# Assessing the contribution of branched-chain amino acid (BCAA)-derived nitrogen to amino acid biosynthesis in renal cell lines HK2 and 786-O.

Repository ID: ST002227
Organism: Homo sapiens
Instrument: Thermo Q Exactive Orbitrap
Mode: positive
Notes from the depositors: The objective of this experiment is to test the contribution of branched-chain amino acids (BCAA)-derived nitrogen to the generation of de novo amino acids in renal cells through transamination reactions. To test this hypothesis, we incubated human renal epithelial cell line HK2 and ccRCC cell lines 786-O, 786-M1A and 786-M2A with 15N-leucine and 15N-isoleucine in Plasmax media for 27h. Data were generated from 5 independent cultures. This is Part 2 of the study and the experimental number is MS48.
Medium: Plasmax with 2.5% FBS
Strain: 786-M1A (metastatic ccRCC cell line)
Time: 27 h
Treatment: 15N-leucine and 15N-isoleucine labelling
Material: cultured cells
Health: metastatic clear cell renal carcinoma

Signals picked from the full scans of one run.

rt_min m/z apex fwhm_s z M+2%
9.74 440.060 6.2e5 15 - -
9.74 136.112 4.4e5 46 - -
9.74 385.634 3.7e5 9 - -
9.74 384.065 1.8e5 10 - -
9.76 98.984 7.6e5 10 - -
9.78 394.351 3.6e5 14 - -
9.80 367.163 4.2e5 6 - -
9.80 158.080 3.8e5 24 - -
9.80 132.103 2.5e5 9 - -
9.80 427.087 1.7e5 5 - -
9.84 310.234 2.0e5 11 - -
9.84 380.336 1.9e5 8 - -
9.84 260.221 8.1e4 14 - -
9.87 240.141 5.6e5 44 - -
9.87 111.055 2.9e5 9 - -
9.87 180.159 1.6e5 38 - -
9.87 512.414 1.4e5 10 - -
9.89 132.056 2.2e5 23 - -
9.89 239.148 2.1e5 26 - -
9.89 375.197 2.1e5 8 - -
9.89 170.117 1.7e5 9 - -
9.89 125.090 1.7e5 25 - -
9.89 212.125 8.9e4 9 - -
9.89 93.044 8.9e4 20 - -
9.91 157.073 7.6e5 15 - -
9.91 147.983 2.4e5 11 - -
9.91 234.917 2.2e5 11 - -
9.91 405.198 1.4e5 11 - -
9.91 335.157 8.9e4 10 - -
9.93 86.060 6.4e5 28 - -
9.93 111.074 4.4e5 30 - -
9.93 172.096 2.2e5 9 - -
9.93 217.129 1.8e5 9 - -
9.93 247.165 1.5e5 16 - -
9.93 103.086 9.3e4 40 - -
9.95 98.984 7.3e5 15 - -
9.95 263.073 2.5e5 10 - -
9.95 95.060 2.0e5 11 - -
9.97 133.082 4.7e5 13 - -
9.97 438.377 3.8e5 45 - -
